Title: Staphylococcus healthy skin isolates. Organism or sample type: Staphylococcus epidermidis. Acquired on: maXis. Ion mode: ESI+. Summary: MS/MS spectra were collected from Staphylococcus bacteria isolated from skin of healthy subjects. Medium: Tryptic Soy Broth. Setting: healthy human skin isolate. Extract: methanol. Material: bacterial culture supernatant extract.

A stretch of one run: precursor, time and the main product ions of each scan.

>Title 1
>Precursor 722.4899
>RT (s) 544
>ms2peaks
327.0782 | 34
383.1321 | 39
384.1482 | 8
439.1985 | 61
440.1901 | 10
495.2612 | 69
496.2661 | 39
497.2856 | 9
551.3264 | 49
552.3274 | 15
607.3904 | 72
608.3895 | 21
663.3401 | 7
663.4514 | 100
664.3636 | 10
664.4521 | 59
665.4543 | 15
685.4451 | 27

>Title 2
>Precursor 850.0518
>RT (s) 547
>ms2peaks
173.9555 | 10
189.1129 | 17
193.9984 | 9
230.0779 | 9
245.9299 | 10
254.9661 | 9
313.1613 | 12
341.9053 | 10
349.2581 | 12
563.9636 | 27
675.9872 | 22
685.3943 | 14
686.4593 | 18
806.4948 | 9
807.7817 | 12
807.8247 | 9
807.9891 | 100
809.0052 | 18

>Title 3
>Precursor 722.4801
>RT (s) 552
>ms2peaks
310.8600 | 11
327.0746 | 28
383.1386 | 34
428.2939 | 11
439.1969 | 27
440.1700 | 17
440.2146 | 11
495.2615 | 39
495.3069 | 10
551.2755 | 10
551.3363 | 32
607.3929 | 40
663.3745 | 19
663.4542 | 100
664.4308 | 23
664.4792 | 25
665.4560 | 24
685.4293 | 16

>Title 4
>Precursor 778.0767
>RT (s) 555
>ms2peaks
157.1236 | 27
248.9213 | 24
259.1488 | 23
275.9396 | 23
286.0294 | 27
299.1418 | 24
317.9301 | 25
355.0756 | 28
371.0949 | 29
429.9470 | 29
503.1093 | 24
561.9672 | 24
595.5765 | 36
693.9851 | 100
736.0497 | 25
737.0520 | 23
774.9045 | 23
778.0729 | 46

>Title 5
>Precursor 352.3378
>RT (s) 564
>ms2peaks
75.0240 | 3
91.0582 | 3
99.0490 | 5
112.1180 | 3
115.0489 | 3
119.0720 | 3
125.1416 | 3
133.1015 | 3
145.1054 | 3
147.1211 | 4
175.1421 | 3
189.1613 | 3
200.1954 | 3
329.2549 | 4
329.3190 | 92
330.3236 | 26
331.3190 | 4
352.3382 | 100

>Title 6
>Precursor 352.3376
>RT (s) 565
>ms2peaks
87.0682 | 4
93.0382 | 3
99.0625 | 4
101.0788 | 3
119.0924 | 2
127.0935 | 2
133.1053 | 6
145.1102 | 3
273.2555 | 3
309.2942 | 2
327.2985 | 3
329.3209 | 100
330.3203 | 24
331.3223 | 3
347.3309 | 5
352.3375 | 89

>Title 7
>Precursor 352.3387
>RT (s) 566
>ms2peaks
92.0631 | 16
107.9603 | 12
137.0552 | 15
175.1527 | 16
233.1029 | 11
235.1137 | 11
237.9709 | 11
245.2461 | 10
306.2437 | 18
329.2078 | 5
329.2780 | 9
329.3192 | 100
330.2461 | 8
330.2805 | 6
330.3183 | 23
331.3756 | 4
350.1877 | 14
352.3367 | 69

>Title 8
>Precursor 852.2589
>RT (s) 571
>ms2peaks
223.0684 | 30
225.0433 | 23
285.0103 | 44
299.0582 | 46
355.0641 | 100
356.0625 | 85
357.0672 | 28
359.0276 | 34
360.0274 | 25
371.1006 | 92
372.1056 | 28
373.0973 | 31
429.0856 | 34
445.1216 | 81
446.1216 | 31
808.0063 | 66
809.0132 | 22
850.0483 | 22

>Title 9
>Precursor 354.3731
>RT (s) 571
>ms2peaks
84.0411 | 85
103.0388 | 100
181.0831 | 88
197.0799 | 83
215.1236 | 64
217.1188 | 85
223.2022 | 58
270.1846 | 61
280.2766 | 29
299.1730 | 61
329.3181 | 32
329.8865 | 22

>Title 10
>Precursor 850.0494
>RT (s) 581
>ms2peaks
221.9178 | 14
233.1762 | 14
340.9482 | 12
356.0400 | 11
357.0359 | 16
359.8803 | 13
371.1021 | 15
372.1151 | 13
445.1259 | 11
495.9566 | 12
519.0794 | 15
675.9735 | 13
747.4918 | 12
805.5423 | 13
807.9928 | 100
808.9861 | 26
846.6360 | 11
847.5740 | 17

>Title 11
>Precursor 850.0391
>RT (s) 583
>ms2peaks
87.0440 | 25
95.0811 | 35
184.1612 | 36
201.1074 | 26
228.1336 | 22
233.1684 | 27
247.9159 | 27
299.9266 | 34
321.9406 | 23
339.1826 | 24
372.1032 | 21
417.2801 | 23
805.3702 | 27
807.9459 | 68
808.0087 | 100
808.9349 | 26
809.0051 | 70
850.0266 | 50

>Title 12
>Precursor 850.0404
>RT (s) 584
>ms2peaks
199.0966 | 22
281.1227 | 24
309.9889 | 17
409.0017 | 17
439.9179 | 19
451.9480 | 17
500.9948 | 17
577.3808 | 18
619.6516 | 18
675.9831 | 37
781.8626 | 23
807.8729 | 28
808.0067 | 100
808.9315 | 18
808.9859 | 31
809.0507 | 20
810.4305 | 19
850.0308 | 26

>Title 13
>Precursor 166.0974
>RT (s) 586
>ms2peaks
165.1209 | 34
165.1476 | 26
165.3570 | 6
165.7525 | 5
166.0948 | 100

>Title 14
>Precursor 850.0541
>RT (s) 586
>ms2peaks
98.0997 | 21
175.1270 | 22
227.0219 | 23
227.9153 | 16
233.1699 | 25
297.0720 | 20
356.0620 | 32
384.9567 | 18
389.0052 | 17
446.1404 | 21
543.9648 | 17
675.9511 | 20
676.0131 | 18
807.8969 | 30
808.0025 | 100
808.9689 | 19
809.0135 | 21
847.5882 | 17

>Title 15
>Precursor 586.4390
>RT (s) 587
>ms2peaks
203.1259 | 10
250.0706 | 24
282.1559 | 8
283.1602 | 11
306.0463 | 9
306.0716 | 8
306.1218 | 18
307.1210 | 15
362.1902 | 20
363.1773 | 11
418.2484 | 22
419.2557 | 18
449.2207 | 11
474.3134 | 44
475.2513 | 16
529.2117 | 8
584.4460 | 13
586.4417 | 100

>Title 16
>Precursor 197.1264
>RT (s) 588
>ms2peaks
151.1476 | 69
169.1225 | 100
183.9715 | 50
191.9578 | 26

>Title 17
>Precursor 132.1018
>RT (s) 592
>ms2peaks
86.0945 | 21
121.9697 | 14
132.0994 | 100

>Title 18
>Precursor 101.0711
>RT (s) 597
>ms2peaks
94.4924 | 9
101.0728 | 100

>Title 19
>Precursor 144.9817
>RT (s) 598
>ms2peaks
84.9604 | 14
92.9414 | 10
94.9415 | 10
103.9525 | 12
105.9298 | 13
115.9636 | 18
116.9473 | 9
116.9710 | 14
117.9786 | 34
118.9530 | 16
118.9669 | 12
121.9650 | 79
130.9416 | 11
131.9600 | 31
132.9632 | 17
133.9742 | 11
134.9637 | 12
144.9798 | 100
